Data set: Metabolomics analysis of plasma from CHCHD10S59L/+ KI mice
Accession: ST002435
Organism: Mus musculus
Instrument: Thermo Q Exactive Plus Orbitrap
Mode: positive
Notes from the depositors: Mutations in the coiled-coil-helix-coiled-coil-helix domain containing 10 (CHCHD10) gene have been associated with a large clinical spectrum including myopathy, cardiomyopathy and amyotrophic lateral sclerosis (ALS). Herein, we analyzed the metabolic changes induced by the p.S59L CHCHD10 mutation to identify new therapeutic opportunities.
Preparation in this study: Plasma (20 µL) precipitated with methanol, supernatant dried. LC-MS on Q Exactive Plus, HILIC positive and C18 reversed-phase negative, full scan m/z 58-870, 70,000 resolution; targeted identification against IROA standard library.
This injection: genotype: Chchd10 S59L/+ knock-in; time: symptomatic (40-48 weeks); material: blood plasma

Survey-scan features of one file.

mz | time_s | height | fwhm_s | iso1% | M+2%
512.417 | 83 | 2.5e6 | 2 | 37 | -
570.459 | 83 | 2.2e6 | 2 | 36 | -
170.118 | 83 | 4.2e8 | 3 | 10 | -
188.129 | 83 | 7.9e7 | 3 | 9 | -
142.123 | 83 | 7.5e7 | 3 | 9 | -
124.113 | 83 | 6.1e7 | 3 | 8 | -
95.086 | 83 | 3.3e7 | 3 | 7 | -
353.281 | 83 | 3.0e7 | 2 | 19 | 3
153.091 | 83 | 2.6e7 | 3 | 9 | -
125.097 | 83 | 2.4e7 | 3 | 8 | -
152.107 | 83 | 2.2e7 | 3 | 9 | -
297.254 | 83 | 2.0e7 | 2 | 18 | -
339.265 | 83 | 1.9e7 | 2 | 21 | -
135.081 | 83 | 1.7e7 | 3 | 10 | -
365.281 | 83 | 8.8e6 | 2 | 22 | -
351.265 | 83 | 4.5e6 | 3 | 22 | -
327.265 | 83 | 4.2e6 | 2 | 24 | -
426.323 | 83 | 4.0e6 | 2 | 32 | -
171.102 | 83 | 3.9e6 | 3 | - | -
367.260 | 83 | 3.0e6 | 3 | - | -
367.296 | 83 | 3.0e6 | 2 | - | -
158.118 | 84 | 4.4e7 | 3 | 9 | -
273.186 | 84 | 6.8e6 | 3 | - | -
263.201 | 84 | 2.3e6 | 2 | - | -
325.249 | 84 | 7.3e8 | 3 | 20 | 2
308.223 | 84 | 2.6e7 | 3 | 22 | 3
141.091 | 84 | 1.9e7 | 3 | 8 | 2
290.212 | 84 | 1.4e7 | 3 | 25 | 3
272.202 | 84 | 4.6e6 | 3 | 18 | -
79.055 | 84 | 2.9e6 | 1 | - | -
355.260 | 84 | 2.7e6 | 3 | 20 | -
255.175 | 84 | 2.5e6 | 3 | - | -
251.186 | 84 | 2.4e6 | 3 | - | -
123.081 | 84 | 2.4e6 | 14 | - | -
341.244 | 84 | 3.0e7 | 3 | 22 | 3
291.196 | 84 | 4.7e6 | 3 | 20 | -
262.217 | 84 | 3.5e6 | 2 | 19 | -
240.079 | 84 | 3.3e6 | 3 | 18 | 37
363.205 | 84 | 2.6e6 | 3 | 30 | -
347.231 | 85 | 1.8e7 | 3 | 19 | 3
210.110 | 85 | 4.2e6 | 7 | - | -
313.249 | 85 | 4.0e6 | 3 | 23 | -
276.197 | 85 | 2.9e6 | 3 | 18 | -
322.202 | 85 | 2.4e6 | 6 | 27 | -
311.234 | 85 | 1.2e8 | 4 | 18 | 2
339.229 | 85 | 3.8e7 | 14 | 20 | -
146.081 | 85 | 5.8e6 | 7 | - | -
156.102 | 85 | 5.5e6 | 8 | - | -
294.207 | 85 | 4.2e6 | 5 | 22 | -
146.060 | 86 | 3.0e6 | 7 | - | -
144.102 | 86 | 2.7e6 | 6 | - | -
333.216 | 87 | 5.0e6 | 5 | 18 | -
361.211 | 87 | 3.1e6 | 5 | 22 | -
327.229 | 87 | 2.3e7 | 12 | 19 | -
309.218 | 87 | 4.9e6 | 13 | 21 | -
118.087 | 88 | 3.1e6 | 5 | - | -
349.211 | 88 | 3.0e6 | 4 | 18 | -
160.134 | 88 | 3.3e7 | 9 | 9 | 1
143.107 | 89 | 6.8e6 | 9 | - | -
343.260 | 89 | 2.6e6 | 13 | 24 | -
180.066 | 90 | 3.6e6 | 3 | 9 | -
105.034 | 91 | 4.4e6 | 3 | 10 | -
370.307 | 92 | 1.1e7 | 6 | 22 | 4
146.082 | 92 | 6.2e6 | 100 | - | -
114.092 | 93 | 4.4e6 | 6 | 8 | -
356.292 | 94 | 3.6e6 | 12 | - | -
386.138 | 95 | 2.6e6 | 9 | 20 | 32
220.118 | 95 | 7.5e6 | 3 | 8 | -
116.071 | 96 | 3.5e6 | 105 | - | -
297.218 | 97 | 8.9e6 | 13 | - | -
242.139 | 97 | 2.9e6 | 5 | 14 | -
325.213 | 97 | 4.8e6 | 10 | 20 | -
478.365 | 98 | 5.9e6 | 9 | 28 | -
201.160 | 98 | 5.0e6 | 6 | - | -
153.091 | 98 | 2.9e6 | 6 | 10 | -
313.213 | 98 | 2.8e6 | 9 | 17 | -
184.134 | 98 | 2.5e6 | 7 | - | -
323.234 | 99 | 2.3e7 | 9 | 20 | 2
357.239 | 99 | 1.2e7 | 7 | 20 | 2
329.244 | 99 | 4.6e6 | 9 | 19 | -
146.060 | 99 | 1.0e7 | 6 | 10 | -
306.207 | 99 | 2.7e6 | 9 | - | -
287.197 | 99 | 2.2e6 | 4 | 10 | -
118.087 | 100 | 3.1e6 | 50 | - | -
175.087 | 100 | 3.8e6 | 6 | - | -
113.035 | 100 | 4.8e6 | 4 | 6 | -
254.095 | 100 | 4.6e6 | 10 | 16 | -
228.124 | 101 | 2.7e6 | 4 | - | -
210.113 | 101 | 2.4e6 | 4 | 14 | -
123.056 | 101 | 1.8e8 | 5 | 7 | -
355.224 | 103 | 2.2e6 | 5 | 23 | -
159.052 | 104 | 3.7e6 | 5 | - | -
139.076 | 105 | 3.3e6 | 6 | 9 | -
156.102 | 106 | 1.6e7 | 6 | 8 | -
97.065 | 107 | 2.6e6 | 5 | - | -
186.113 | 107 | 2.8e6 | 7 | - | -
326.379 | 110 | 3.9e6 | 5 | 24 | 3
153.066 | 111 | 3.7e6 | 5 | 8 | -
122.097 | 112 | 4.8e6 | 71 | - | -
464.284 | 113 | 3.9e6 | 2 | 27 | 3
121.040 | 114 | 6.1e6 | 3 | 7 | 2
195.123 | 114 | 3.7e6 | 3 | 8 | -
139.051 | 114 | 3.7e6 | 3 | 6 | -
240.079 | 114 | 6.8e6 | 7 | 14 | 30
226.144 | 114 | 2.5e6 | 6 | 14 | -
325.249 | 114 | 3.6e6 | 9 | 18 | -
74.097 | 114 | 2.8e6 | 30 | - | -
286.177 | 114 | 2.3e6 | 5 | 14 | -
61.041 | 115 | 1.8e8 | 4 | 0 | -
62.044 | 115 | 2.7e6 | 4 | - | -
259.166 | 117 | 2.8e6 | 5 | 15 | -
139.051 | 120 | 3.8e6 | 4 | 6 | -
155.107 | 121 | 3.3e6 | 10 | 12 | -
109.102 | 121 | 4.7e6 | 9 | 11 | -
197.129 | 122 | 9.2e6 | 8 | 11 | -
172.134 | 122 | 8.4e6 | 10 | 11 | -
430.128 | 122 | 5.7e6 | 6 | 19 | 32
516.301 | 122 | 3.1e6 | 8 | 31 | -
171.150 | 122 | 1.0e8 | 8 | - | -
214.155 | 122 | 6.9e7 | 8 | - | -
154.123 | 122 | 4.1e7 | 8 | 10 | -
367.271 | 122 | 6.2e6 | 6 | 20 | -
533.327 | 122 | 5.2e6 | 8 | 31 | 5
498.290 | 122 | 3.9e6 | 8 | 33 | 5
137.096 | 122 | 3.0e6 | 8 | 11 | -
172.153 | 123 | 9.9e6 | 8 | - | -
215.159 | 123 | 7.6e6 | 8 | - | -
480.279 | 124 | 1.1e7 | 9 | 29 | 3
304.301 | 124 | 3.7e6 | 5 | 24 | 3
239.149 | 126 | 1.0e7 | 5 | 12 | 2
514.285 | 126 | 4.0e6 | 9 | 28 | -
531.311 | 126 | 3.0e6 | 9 | - | -
285.182 | 128 | 3.3e6 | 9 | 15 | -
301.177 | 128 | 2.3e6 | 6 | 14 | -
141.091 | 130 | 7.4e6 | 6 | - | -
158.118 | 130 | 4.7e6 | 7 | 9 | -
176.129 | 130 | 4.5e6 | 6 | - | -
137.046 | 132 | 9.2e6 | 5 | 6 | -
153.066 | 132 | 1.4e7 | 5 | 8 | 1
154.050 | 132 | 5.0e6 | 5 | - | -
136.040 | 133 | 3.4e6 | 5 | - | -
157.134 | 135 | 1.4e7 | 7 | 9 | -
200.140 | 135 | 1.3e7 | 7 | - | -
140.107 | 136 | 5.6e6 | 7 | - | -
242.139 | 136 | 3.2e6 | 7 | - | -
429.222 | 140 | 2.3e6 | 11 | 25 | -
283.176 | 140 | 6.8e6 | 6 | - | -
300.202 | 141 | 5.1e6 | 5 | 13 | -
225.087 | 142 | 3.3e7 | 7 | - | -
226.081 | 143 | 8.0e7 | 7 | 14 | 1
179.063 | 143 | 1.7e7 | 7 | 12 | 30
245.150 | 143 | 3.4e6 | 5 | 14 | -
224.084 | 143 | 2.5e8 | 7 | - | -
207.058 | 143 | 8.7e7 | 7 | 13 | 32
125.016 | 143 | 4.3e7 | 7 | 8 | 29
206.074 | 143 | 3.5e6 | 7 | - | -
416.112 | 143 | 3.1e6 | 5 | 23 | 32
61.041 | 143 | 2.7e6 | 2 | - | -
377.207 | 144 | 2.6e6 | 13 | - | -
375.211 | 145 | 6.2e7 | 13 | 23 | 2
61.041 | 145 | 2.4e6 | 41 | - | -
203.053 | 147 | 7.9e6 | 10 | - | -
258.182 | 147 | 2.4e6 | 8 | - | -
198.098 | 148 | 4.0e6 | 8 | 10 | -
180.033 | 148 | 8.0e6 | 6 | - | -
240.171 | 148 | 6.3e6 | 10 | 14 | -
137.046 | 148 | 3.8e6 | 7 | 7 | -
162.076 | 149 | 2.4e6 | 12 | 9 | -
180.087 | 150 | 3.4e6 | 8 | 7 | -
289.177 | 151 | 3.9e6 | 5 | 14 | -
230.151 | 152 | 2.5e6 | 6 | 12 | -
427.118 | 153 | 2.9e6 | 5 | 19 | 5
238.094 | 153 | 2.3e6 | 3 | 11 | -
144.066 | 153 | 3.1e6 | 14 | 7 | -
295.133 | 154 | 8.1e6 | 8 | 12 | 4
254.095 | 155 | 4.9e6 | 7 | 15 | 34
342.141 | 155 | 3.0e6 | 6 | - | -
516.300 | 157 | 7.8e6 | 13 | 31 | 4
480.279 | 157 | 6.2e6 | 13 | 29 | 3
533.327 | 158 | 2.0e7 | 13 | 29 | 4
498.290 | 158 | 7.7e6 | 13 | 29 | 4
462.269 | 158 | 5.1e6 | 13 | 29 | 4
344.229 | 159 | 2.3e6 | 7 | - | -
221.111 | 168 | 6.9e6 | 10 | 13 | 5
240.079 | 170 | 1.8e7 | 9 | 13 | 33
256.300 | 171 | 3.5e6 | 12 | 19 | -
333.164 | 175 | 2.0e7 | 11 | 19 | -
366.338 | 175 | 4.0e6 | 13 | - | -
342.338 | 176 | 3.1e6 | 13 | - | -
74.097 | 180 | 2.3e6 | 32 | - | -
195.058 | 181 | 7.2e6 | 6 | 13 | 31
177.047 | 181 | 3.2e6 | 6 | 12 | 31
240.079 | 181 | 6.8e7 | 7 | 13 | 32
88.076 | 183 | 2.2e6 | 47 | - | -
118.087 | 183 | 3.1e6 | 38 | - | -
171.149 | 184 | 1.7e7 | 10 | - | -
274.188 | 184 | 2.3e6 | 10 | 16 | -
214.155 | 185 | 1.8e7 | 9 | - | -
154.123 | 186 | 8.6e6 | 10 | 10 | -
146.081 | 186 | 5.1e6 | 1 | - | -
215.159 | 186 | 2.2e6 | 7 | - | -
296.170 | 186 | 3.8e6 | 8 | - | -
238.100 | 187 | 9.1e8 | 10 | - | -
240.097 | 187 | 3.0e8 | 10 | 15 | 1
146.081 | 187 | 5.7e6 | 1 | - | -
179.063 | 187 | 1.0e7 | 10 | - | -
181.060 | 187 | 2.9e6 | 10 | - | -
125.016 | 187 | 3.5e7 | 10 | - | -
222.086 | 188 | 3.1e6 | 9 | - | -
126.019 | 188 | 2.9e6 | 9 | - | -
239.103 | 189 | 1.3e8 | 10 | - | -
207.058 | 189 | 2.7e7 | 10 | - | -
220.089 | 189 | 9.2e6 | 10 | - | -
209.055 | 189 | 8.5e6 | 10 | 15 | -
127.013 | 189 | 9.9e6 | 10 | - | -
208.061 | 189 | 3.9e6 | 10 | - | -
319.148 | 191 | 1.3e7 | 11 | 19 | -
305.133 | 194 | 2.0e7 | 8 | - | -
303.117 | 194 | 3.6e6 | 8 | - | -
306.136 | 195 | 3.3e6 | 9 | - | -
367.271 | 199 | 3.3e6 | 12 | 21 | -
359.143 | 203 | 2.8e6 | 9 | 20 | 2
170.082 | 206 | 5.6e6 | 4 | 9 | -
303.117 | 208 | 2.4e6 | 9 | 17 | 5
112.051 | 209 | 8.9e6 | 9 | 4 | -
305.133 | 220 | 3.1e7 | 9 | 17 | 4
253.101 | 224 | 3.6e6 | 7 | - | -
114.067 | 228 | 1.2e8 | 7 | 5 | 3
227.126 | 228 | 3.6e6 | 6 | 10 | -
339.229 | 232 | 6.2e7 | 9 | 20 | 2
254.095 | 234 | 2.6e7 | 10 | 14 | 31
311.197 | 240 | 4.0e6 | 7 | 17 | 2
446.249 | 244 | 2.7e7 | 22 | 27 | -
359.143 | 248 | 5.0e6 | 8 | 19 | 4
239.176 | 248 | 3.0e6 | 9 | - | -
434.249 | 254 | 2.3e6 | 13 | - | -
189.087 | 254 | 1.1e7 | 6 | 7 | -
130.050 | 255 | 3.5e6 | 6 | 6 | -
254.095 | 259 | 1.6e7 | 8 | 14 | 32
108.012 | 280 | 4.7e6 | 9 | - | -
126.022 | 281 | 1.6e8 | 8 | 2 | 5
251.037 | 281 | 7.8e6 | 7 | - | -
501.067 | 282 | 2.5e6 | 9 | - | -
167.049 | 282 | 2.4e6 | 9 | - | -
426.359 | 292 | 5.6e6 | 8 | - | -
88.076 | 301 | 2.6e6 | 167 | - | -
303.200 | 302 | 2.8e6 | 7 | 10 | 1
302.197 | 303 | 1.6e7 | 7 | - | -
373.205 | 303 | 2.9e6 | 8 | 24 | 32
192.160 | 304 | 2.3e7 | 7 | 10 | -
400.343 | 305 | 6.2e6 | 7 | 24 | -
74.097 | 309 | 7.0e6 | 8 | 5 | -
158.154 | 312 | 7.0e6 | 7 | 10 | -
342.141 | 314 | 3.1e6 | 1 | 13 | -
192.160 | 321 | 8.6e6 | 6 | 10 | 1
365.107 | 322 | 2.8e6 | 9 | - | -
275.143 | 323 | 4.7e6 | 16 | - | -
146.093 | 328 | 1.9e7 | 5 | 6 | -
342.141 | 328 | 1.2e7 | 2 | 13 | 2
162.076 | 328 | 3.3e6 | 2 | 6 | -
364.122 | 328 | 2.3e6 | 2 | 13 | -
342.141 | 335 | 7.8e6 | 1 | 14 | 2
342.141 | 341 | 3.3e6 | 1 | 13 | 3
342.141 | 349 | 9.7e6 | 1 | 13 | 3
305.135 | 352 | 3.6e6 | 1 | 13 | -
342.141 | 353 | 7.1e6 | 1 | 13 | 3
162.076 | 353 | 3.0e6 | 7 | - | -
305.135 | 355 | 2.2e6 | 2 | 13 | -
159.092 | 355 | 3.0e6 | 5 | - | -
146.060 | 356 | 5.8e6 | 3 | 10 | -
144.081 | 356 | 2.7e6 | 5 | 9 | -
188.071 | 356 | 7.4e7 | 5 | 12 | 1
118.066 | 356 | 3.5e6 | 5 | 8 | 1
205.098 | 356 | 3.9e7 | 4 | - | -
321.128 | 357 | 8.4e6 | 4 | 17 | 4
118.087 | 357 | 3.2e6 | 247 | - | -
364.123 | 358 | 4.6e6 | 2 | 13 | -
249.062 | 358 | 2.8e6 | 2 | 10 | -
132.102 | 359 | 2.4e6 | 82 | - | -
200.090 | 364 | 3.1e6 | 13 | - | -
226.952 | 365 | 1.7e8 | 7 | 4 | -
158.964 | 365 | 6.1e7 | 7 | - | -
430.915 | 365 | 3.7e7 | 7 | 7 | -
362.927 | 365 | 3.1e7 | 7 | - | -
498.903 | 365 | 2.1e7 | 7 | 9 | -
294.940 | 365 | 7.0e6 | 7 | 6 | -
172.095 | 365 | 2.3e6 | 16 | - | -
364.122 | 365 | 4.1e6 | 3 | 13 | -
216.923 | 365 | 2.9e6 | 7 | - | -
319.151 | 365 | 2.2e6 | 5 | - | -
90.977 | 366 | 6.7e7 | 7 | - | -
566.890 | 366 | 1.6e7 | 7 | - | -
770.854 | 366 | 8.1e6 | 7 | 13 | -
634.878 | 366 | 1.3e7 | 7 | - | -
202.181 | 366 | 3.8e6 | 4 | - | -
702.866 | 367 | 9.3e6 | 7 | 13 | -
838.842 | 367 | 3.2e6 | 7 | - | -
141.066 | 374 | 2.7e6 | 3 | 7 | -
346.026 | 375 | 2.9e6 | 6 | 12 | 2
166.087 | 375 | 2.5e7 | 6 | 9 | -
210.051 | 375 | 1.2e7 | 5 | 10 | -
120.081 | 376 | 2.6e7 | 6 | 9 | -
103.055 | 376 | 3.1e6 | 6 | 9 | -
122.097 | 380 | 4.5e6 | 28 | 10 | -
202.180 | 382 | 2.2e8 | 2 | 12 | -
102.092 | 382 | 3.7e6 | 2 | 5 | -
176.066 | 393 | 6.0e6 | 6 | 7 | -
132.102 | 393 | 4.3e7 | 5 | 7 | -
86.097 | 393 | 2.9e7 | 5 | 6 | -
475.366 | 394 | 2.7e6 | 3 | 31 | 5
226.046 | 400 | 3.7e6 | 6 | 10 | -
338.245 | 400 | 2.7e6 | 6 | - | -
136.076 | 401 | 3.9e6 | 6 | - | -
182.082 | 401 | 9.8e6 | 6 | - | -
165.055 | 401 | 3.5e6 | 6 | 10 | -
86.097 | 404 | 9.3e6 | 4 | 6 | -
122.925 | 408 | 7.8e7 | 8 | 1 | 15
290.848 | 408 | 4.8e7 | 6 | 3 | 29
206.886 | 408 | 4.6e7 | 7 | 2 | 23
542.733 | 408 | 1.4e7 | 6 | 8 | 52
458.771 | 408 | 1.2e7 | 6 | - | -
460.769 | 408 | 5.2e6 | 6 | - | -
374.810 | 408 | 3.8e6 | 6 | 6 | -
626.695 | 408 | 3.7e6 | 6 | 8 | 58
710.657 | 408 | 2.5e6 | 6 | - | -
274.874 | 411 | 2.3e6 | 13 | 6 | 24
834.604 | 412 | 1.2e7 | 4 | 49 | 16
112.896 | 412 | 2.2e6 | 7 | - | -
832.589 | 413 | 3.9e6 | 4 | 54 | -
848.560 | 415 | 7.3e6 | 3 | 46 | 19
810.603 | 415 | 4.7e7 | 3 | 50 | -
150.059 | 416 | 5.0e6 | 6 | - | -
808.584 | 416 | 2.4e7 | 4 | 41 | -
846.541 | 416 | 3.4e6 | 5 | - | -
338.245 | 417 | 3.5e6 | 4 | 18 | 2
806.572 | 418 | 1.1e8 | 3 | 50 | -
844.528 | 418 | 1.5e7 | 3 | 49 | -
796.588 | 418 | 2.4e6 | 3 | 47 | -
76.077 | 418 | 5.9e6 | 6 | 4 | -
782.572 | 420 | 1.2e8 | 3 | 49 | -
820.528 | 420 | 2.5e7 | 3 | 50 | -
812.619 | 421 | 2.2e7 | 4 | 50 | 29
768.593 | 421 | 2.5e6 | 3 | 51 | 15
780.557 | 422 | 9.7e6 | 3 | 55 | -
818.513 | 422 | 2.4e6 | 3 | 43 | -
800.619 | 424 | 5.8e6 | 4 | 46 | 21
784.588 | 426 | 1.0e8 | 4 | 50 | -
824.559 | 426 | 2.2e7 | 5 | 45 | 22
822.542 | 426 | 7.4e6 | 5 | 49 | -
125.000 | 426 | 2.3e6 | 6 | - | -
786.603 | 426 | 3.1e8 | 3 | 47 | 22
782.572 | 428 | 2.2e7 | 3 | 51 | -
774.602 | 428 | 5.0e6 | 3 | 39 | 13
772.588 | 429 | 1.2e7 | 3 | 47 | -
806.558 | 429 | 3.2e6 | 4 | 46 | -
116.071 | 429 | 2.7e6 | 5 | - | -
798.542 | 430 | 1.5e7 | 4 | 47 | 16
760.585 | 430 | 2.5e8 | 4 | 42 | 11
125.000 | 431 | 3.0e6 | 2 | - | -
98.985 | 431 | 2.2e6 | 4 | - | -
184.074 | 431 | 1.2e7 | 5 | 5 | -
758.572 | 432 | 4.2e8 | 4 | 48 | -
797.531 | 432 | 1.1e7 | 5 | - | -
780.554 | 432 | 4.7e6 | 5 | 46 | -
756.557 | 432 | 9.4e6 | 7 | 50 | -
146.081 | 433 | 8.0e6 | 121 | - | -
796.527 | 433 | 2.5e7 | 5 | - | -
746.608 | 433 | 3.0e6 | 3 | 37 | 11
118.087 | 433 | 2.4e6 | 2 | - | -
746.571 | 433 | 4.1e6 | 2 | 45 | 16
802.597 | 433 | 3.7e6 | 11 | 45 | 17
744.556 | 434 | 3.3e6 | 2 | 43 | -
732.556 | 435 | 1.3e7 | 4 | 44 | -
816.577 | 436 | 1.7e7 | 4 | 50 | 13
800.583 | 436 | 1.5e7 | 4 | 50 | -
772.527 | 437 | 2.5e6 | 3 | 44 | 15
734.572 | 437 | 2.2e7 | 3 | 44 | 11
798.568 | 437 | 5.0e6 | 5 | 50 | -
814.563 | 437 | 4.7e6 | 7 | 48 | -
774.566 | 442 | 8.5e6 | 8 | 42 | -
788.546 | 442 | 3.1e7 | 5 | 47 | 13
772.551 | 442 | 2.6e7 | 4 | 46 | -
826.502 | 442 | 4.1e6 | 5 | 43 | 20
810.503 | 442 | 3.0e6 | 4 | 46 | -
150.113 | 445 | 4.2e7 | 5 | 0 | 1
132.102 | 445 | 4.0e6 | 6 | 6 | -
151.116 | 445 | 2.7e6 | 5 | 3 | -
172.095 | 446 | 3.9e6 | 4 | 7 | -
378.782 | 447 | 2.2e6 | 5 | 43 | -
818.593 | 449 | 8.5e6 | 6 | 47 | 12
246.171 | 450 | 2.4e6 | 5 | - | -
120.102 | 451 | 8.3e6 | 6 | 6 | -
102.092 | 452 | 3.4e6 | 6 | 6 | -
816.578 | 452 | 3.2e6 | 8 | 44 | -
118.087 | 454 | 2.9e7 | 6 | 6 | 1
72.082 | 454 | 2.8e7 | 5 | 0 | -
790.562 | 456 | 1.8e7 | 7 | 45 | 12
828.515 | 456 | 2.8e6 | 6 | 48 | 18
159.077 | 464 | 2.6e6 | 8 | 7 | -
678.473 | 476 | 8.6e6 | 4 | 38 | 8
